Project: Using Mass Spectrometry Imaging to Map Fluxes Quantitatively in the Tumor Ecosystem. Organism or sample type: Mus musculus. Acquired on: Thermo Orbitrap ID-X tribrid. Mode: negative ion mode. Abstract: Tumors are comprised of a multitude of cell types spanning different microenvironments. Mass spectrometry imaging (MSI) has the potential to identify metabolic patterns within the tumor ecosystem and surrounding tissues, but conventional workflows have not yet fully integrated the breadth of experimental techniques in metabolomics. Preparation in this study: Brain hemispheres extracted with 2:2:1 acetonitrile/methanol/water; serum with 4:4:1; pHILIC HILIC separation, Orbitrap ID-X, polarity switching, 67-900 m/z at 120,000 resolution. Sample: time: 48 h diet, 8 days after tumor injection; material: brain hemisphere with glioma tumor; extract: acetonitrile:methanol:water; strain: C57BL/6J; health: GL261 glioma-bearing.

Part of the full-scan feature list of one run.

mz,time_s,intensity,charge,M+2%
295.304,43,1.4e5,-,-
293.298,43,1.4e5,-,-
325.184,43,1.3e5,1,-
309.280,43,1.2e5,-,-
297.311,43,1.2e5,-,-
329.270,43,1.2e5,-,-
92.726,43,1.1e5,-,-
287.278,43,9.9e4,-,-
267.233,43,9.7e4,-,-
289.284,43,9.3e4,-,-
294.301,43,9.2e4,-,-
333.271,43,9.2e4,1,-
239.067,43,9.0e4,-,-
292.295,43,8.5e4,-,-
296.308,43,8.2e4,-,-
92.726,43,7.5e4,-,-
311.295,43,5.8e4,-,-
297.153,43,5.6e4,-,-
249.150,43,5.3e4,-,-
298.315,43,4.5e4,-,-
309.271,43,4.1e4,-,-
303.233,45,1.5e7,1,9
255.233,45,1.4e7,1,4
283.264,45,1.1e7,1,6
281.249,45,7.0e6,1,8
313.238,45,5.6e6,1,2
279.233,45,3.5e6,1,5
253.218,45,1.4e6,1,19
239.129,45,7.3e5,1,-
265.267,45,6.2e5,-,-
267.273,45,5.0e5,-,-
261.253,45,4.7e5,-,-
263.260,45,4.7e5,-,-
259.247,45,4.4e5,-,-
195.139,45,4.4e5,1,-
239.165,45,4.2e5,1,-
264.263,45,4.0e5,-,-
262.257,45,3.6e5,-,-
266.270,45,3.2e5,-,-
260.250,45,3.0e5,-,-
258.243,45,2.9e5,-,-
269.280,45,2.7e5,-,-
277.218,45,2.7e5,1,27
305.249,45,2.6e5,1,21
268.277,45,2.4e5,-,-
327.227,45,2.3e5,-,-
309.171,45,1.9e5,1,76
173.495,45,1.6e5,-,-
301.217,45,1.6e5,1,-
251.202,45,1.4e5,-,-
291.291,45,1.3e5,3,-
269.249,45,1.3e5,1,-
307.255,45,1.2e5,-,-
290.288,45,1.1e5,-,-
301.238,45,1.1e5,1,-
249.186,45,1.1e5,-,-
307.264,45,1.0e5,-,-
185.154,45,1.0e5,-,-
284.260,45,1.0e5,-,-
284.258,45,1.0e5,-,-
271.287,45,8.9e4,-,-
270.283,45,8.7e4,-,-
327.224,45,8.5e4,-,-
291.282,45,8.2e4,-,-
294.292,45,7.8e4,-,-
299.259,45,7.6e4,-,-
292.286,45,7.5e4,-,-
293.289,45,7.5e4,-,-
289.276,45,7.4e4,-,-
248.080,45,7.1e4,-,-
297.243,45,7.0e4,-,-
331.255,45,6.9e4,-,-
288.281,45,6.8e4,-,-
250.145,45,6.4e4,-,-
287.269,45,6.4e4,-,-
295.296,45,6.2e4,-,-
271.228,45,6.1e4,-,-
327.254,45,5.9e4,-,-
290.279,45,5.8e4,-,-
171.137,45,5.7e4,-,-
236.101,45,5.4e4,-,-
299.318,45,5.1e4,-,-
359.244,45,5.1e4,-,-
319.227,45,5.0e4,-,-
311.286,45,4.9e4,-,-
308.268,45,4.7e4,-,-
296.299,45,4.5e4,-,-
297.302,45,4.4e4,-,-
310.283,45,4.4e4,-,-
75.808,45,4.2e4,-,-
764.521,45,4.1e4,-,-
293.176,46,1.3e7,1,1
236.106,46,1.8e6,1,-
221.155,46,1.2e6,1,-
227.202,46,7.0e5,1,5
157.122,46,6.3e5,1,7
213.186,46,3.9e5,1,-
241.181,46,2.5e5,1,-
220.147,46,2.1e5,1,-
790.541,46,2.0e5,1,27
225.186,46,1.9e5,1,-
241.217,46,1.9e5,1,-
223.170,46,1.6e5,-,-
237.150,46,9.9e4,-,-
269.213,46,7.3e4,-,-
199.168,46,7.0e4,-,-
103.039,46,5.8e4,-,-
722.511,46,5.4e4,1,-
243.197,46,5.3e4,-,-
229.145,46,5.1e4,-,-
73.294,46,4.2e4,-,-
870.586,46,4.0e4,-,-
171.139,48,2.6e6,-,-
157.121,48,1.0e6,1,4
213.150,48,2.6e5,1,-
185.155,48,2.3e5,1,-
820.569,48,2.0e5,1,-
746.513,48,1.6e5,1,25
187.134,48,1.5e5,-,-
774.544,48,1.4e5,1,26
169.123,48,1.4e5,-,-
173.118,48,1.3e5,-,-
766.538,48,1.3e5,1,-
197.155,48,1.1e5,-,-
173.496,48,9.9e4,-,-
200.174,48,9.5e4,-,-
215.129,48,8.7e4,-,-
143.107,48,7.9e4,-,-
215.165,48,7.9e4,-,-
285.222,48,7.7e4,-,-
762.506,48,7.5e4,1,-
794.555,48,7.4e4,1,-
183.139,48,7.4e4,-,-
750.544,48,6.9e4,1,-
211.134,48,6.3e4,-,-
804.574,48,4.4e4,-,-
193.123,48,4.2e4,-,-
866.555,48,4.1e4,1,-
157.123,50,1.1e7,1,-
283.255,50,1.8e5,-,-
199.007,50,9.9e4,-,-
185.118,50,9.4e4,1,-
199.134,50,6.6e4,-,-
177.092,50,6.1e4,-,-
203.129,50,5.3e4,-,-
89.024,50,5.0e4,-,-
823.579,50,4.5e4,1,33
129.091,50,4.5e4,-,-
141.092,51,1.3e5,-,-
233.155,51,1.2e5,-,-
205.160,51,8.8e4,1,-
187.007,51,8.2e4,-,-
201.113,51,4.0e4,-,-
103.040,53,5.4e5,-,-
129.092,53,3.5e5,-,-
145.087,53,1.3e5,1,32
242.176,53,1.1e5,-,-
183.103,53,7.7e4,-,-
313.119,55,3.1e5,1,-
91.022,55,2.2e5,-,-
175.097,55,5.0e4,-,-
746.513,55,4.2e4,-,-
243.045,56,3.5e5,1,-
76.970,56,2.0e5,-,-
172.991,56,1.4e5,-,-
173.118,56,9.8e4,1,-
189.113,56,6.9e4,-,-
116.080,56,5.7e4,-,-
267.114,56,5.5e4,-,-
134.061,56,4.3e4,-,-
187.098,58,1.2e6,1,-
94.981,58,4.4e5,-,-
157.087,58,1.8e5,1,-
191.128,58,7.4e4,-,-
227.129,58,6.7e4,-,-
93.035,58,5.2e4,-,-
185.082,58,4.2e4,-,-
136.040,60,2.6e5,1,-
131.071,60,2.5e5,-,-
173.082,60,1.7e5,-,-
147.085,60,1.2e5,-,-
556.325,60,1.2e5,1,21
94.980,60,5.7e4,-,-
169.087,60,4.3e4,-,-
584.356,60,4.2e4,1,30
162.056,60,4.2e4,1,-
524.278,60,4.0e4,1,-
172.098,61,1.5e5,-,-
559.334,61,5.3e4,1,22
482.254,61,4.9e4,2,-
103.040,63,6.8e5,1,2
76.970,63,1.8e5,-,-
185.082,63,7.4e4,-,-
144.045,63,4.2e4,-,-
94.981,65,4.1e5,-,-
91.022,65,2.5e5,-,-
89.024,65,1.7e5,-,-
101.025,65,7.9e4,-,-
469.101,65,7.7e4,-,-
188.093,65,4.9e4,-,-
87.009,65,4.3e4,-,-
90.028,68,4.8e5,1,-
166.054,68,5.3e4,1,4
89.024,70,1.7e6,1,18
116.928,70,4.3e4,-,-
75.009,72,3.2e5,-,-
94.980,72,5.6e4,-,-
75.008,72,5.2e4,-,-
157.050,76,4.1e4,1,-
94.981,78,4.1e5,-,-
75.009,79,5.6e5,1,1
116.928,79,5.2e4,-,-
75.008,81,8.8e4,1,6
94.981,83,4.3e5,-,-
75.009,85,4.9e5,-,-
89.024,87,1.3e5,-,-
115.004,89,7.8e4,1,-
89.024,91,1.1e6,1,15
90.028,91,3.0e5,1,2
103.040,91,1.9e5,-,-
116.928,93,1.1e5,-,-
89.024,96,1.2e6,-,-
116.928,98,1.9e5,-,-
94.980,100,7.1e4,-,-
112.985,102,7.3e4,-,-
116.928,108,2.7e5,-,-
83.025,108,1.4e5,-,-
112.985,108,7.8e4,-,-
99.926,108,5.1e4,-,-
556.324,108,4.0e4,-,-
92.034,109,6.5e5,-,-
204.066,111,9.9e5,-,-
90.028,111,6.2e5,-,-
103.039,111,6.0e5,1,4
87.009,111,5.8e5,1,19
212.002,111,3.2e5,-,-
104.043,111,2.0e5,1,-
87.008,111,8.3e4,1,-
219.015,111,7.6e4,-,-
205.035,111,4.3e4,-,-
89.024,113,3.9e6,1,4
90.028,113,1.1e6,-,-
76.970,113,2.6e5,-,-
482.255,113,1.3e5,2,-
236.005,113,4.0e4,-,-
218.103,117,1.2e5,1,-
166.018,117,8.5e4,1,-
105.047,118,7.9e4,-,-
188.045,118,5.3e4,-,-
91.031,120,7.4e5,-,-
190.052,122,1.0e5,-,-
103.040,124,4.6e5,-,-
90.028,126,1.6e6,1,23
89.024,127,7.1e6,-,-
89.024,127,1.1e6,-,-
91.031,127,1.1e6,-,-
187.042,127,2.8e5,-,-
190.052,127,1.8e5,1,9
188.045,127,1.6e5,1,14
189.049,127,9.5e4,1,-
181.050,127,6.4e4,-,-
186.045,127,5.5e4,-,-
76.970,129,1.3e5,-,-
92.034,131,2.8e6,1,1
111.020,131,5.2e4,-,-
181.050,134,5.5e5,1,-
94.980,134,3.2e5,-,-
91.022,136,6.6e4,-,-
103.040,140,5.3e5,1,-
76.970,140,1.7e5,-,-
129.019,140,5.1e4,1,-
134.047,144,6.3e4,1,-
90.028,146,2.7e5,-,-
152.002,147,5.1e5,1,4
129.019,151,7.2e4,-,-
134.047,153,8.8e5,1,27
137.057,153,6.3e4,-,-
134.047,155,1.3e6,1,19
103.040,157,3.1e5,-,-
191.020,157,5.3e4,-,-
359.125,157,4.2e4,1,-
134.047,158,1.7e6,1,14
135.050,158,3.4e5,1,4
137.057,158,1.3e5,1,6
107.036,158,5.0e4,-,-
138.060,158,4.7e4,1,-
94.980,160,1.0e5,-,-
91.031,160,8.1e4,-,-
89.024,162,4.3e5,-,-
94.981,164,6.1e5,-,-
76.970,164,2.2e5,-,-
91.022,166,1.3e5,-,-
124.991,166,1.2e5,-,-
129.019,166,1.1e5,1,-
191.020,166,1.1e5,1,1
89.024,168,3.4e5,-,-
201.113,168,8.0e4,-,-
128.035,169,6.4e4,-,-
79.957,169,5.9e4,-,-
94.981,173,6.5e5,-,-
124.991,173,2.8e5,1,4
76.970,173,2.2e5,-,-
201.113,175,1.3e5,1,-
129.038,175,4.0e4,-,-
92.034,179,8.2e4,-,-
75.009,181,4.8e4,-,-
111.020,183,4.3e4,-,-
76.970,187,2.0e5,-,-
111.020,187,1.5e5,-,-
91.022,187,1.2e5,1,-
129.019,187,1.1e5,-,-
112.023,187,5.6e4,-,-
116.928,187,4.6e4,-,-
114.030,187,4.5e4,1,-
135.030,188,5.5e4,-,-
92.035,190,7.0e4,-,-
115.033,190,4.0e4,-,-
89.024,192,2.2e5,-,-
111.020,192,1.7e5,1,4
112.023,192,7.1e4,1,11
114.030,192,7.0e4,-,-
113.027,192,6.6e4,1,-
243.062,192,6.5e4,1,15
135.031,194,3.0e5,1,23
76.970,194,2.1e5,-,-
171.066,194,2.1e5,1,-
136.034,194,7.7e4,1,-
92.025,194,5.9e4,-,-
127.076,194,5.4e4,1,-
91.022,196,1.4e5,-,-
219.090,196,4.5e4,-,-
220.093,196,4.2e4,-,-
80.917,198,3.6e5,-,-
78.919,198,3.3e5,-,-
75.009,198,2.6e5,-,-
136.035,198,1.0e5,1,-
92.026,198,7.5e4,1,9
218.087,198,5.0e4,-,-
78.918,198,4.4e4,-,-
80.917,201,5.2e5,-,-
78.919,201,4.6e5,-,-
270.946,201,6.0e4,1,103
80.916,203,8.5e4,-,-
103.040,207,3.2e5,-,-
80.917,209,2.2e5,-,-
199.092,209,5.7e4,-,-
94.981,211,6.2e5,-,-
164.071,211,1.8e5,1,-
116.928,213,5.1e4,-,-
91.022,216,1.4e5,-,-
164.072,218,4.8e5,-,-
78.919,218,4.7e4,-,-
94.981,220,5.8e5,-,-
89.024,220,1.8e5,-,-
191.020,220,5.6e4,-,-
164.070,220,4.4e4,-,-
103.040,222,3.2e5,-,-
254.016,222,1.1e5,-,-
116.928,222,6.5e4,-,-
166.054,222,5.8e4,-,-
92.035,222,5.6e4,-,-
99.009,222,4.4e4,-,-
194.906,224,4.6e4,-,-
76.970,228,2.0e5,-,-
129.019,228,1.4e5,1,-
94.980,228,8.2e4,1,26
116.928,228,6.8e4,-,-
94.981,230,6.2e5,1,3
151.026,230,7.2e4,1,20
92.034,230,5.4e4,-,-
255.233,230,4.6e4,-,-
76.970,232,1.9e5,-,-
89.024,232,1.6e5,-,-
130.087,234,6.5e4,1,-
152.029,235,5.6e4,1,22
708.348,235,5.1e4,3,-
89.024,237,1.5e5,-,-
134.894,237,6.1e4,-,-
151.026,239,1.9e5,-,-
130.087,243,7.3e5,1,-
99.009,243,5.5e4,-,-
130.087,245,7.5e5,1,-
268.077,245,7.9e4,-,-
270.083,245,6.8e4,-,-
94.981,246,5.2e5,-,-
92.035,246,5.0e4,-,-
271.087,248,1.6e5,-,-
273.094,248,1.5e5,-,-
94.980,248,8.3e4,-,-
267.074,250,6.7e5,1,26
272.090,250,4.0e5,-,-
76.970,250,2.0e5,-,-
134.895,250,1.7e5,-,-
270.084,250,1.6e5,-,-
274.097,250,9.3e4,-,-
208.986,250,8.8e4,-,-
275.100,250,4.6e4,-,-
303.050,250,4.1e4,1,39
226.993,252,1.0e5,1,41
136.892,254,5.7e4,-,-
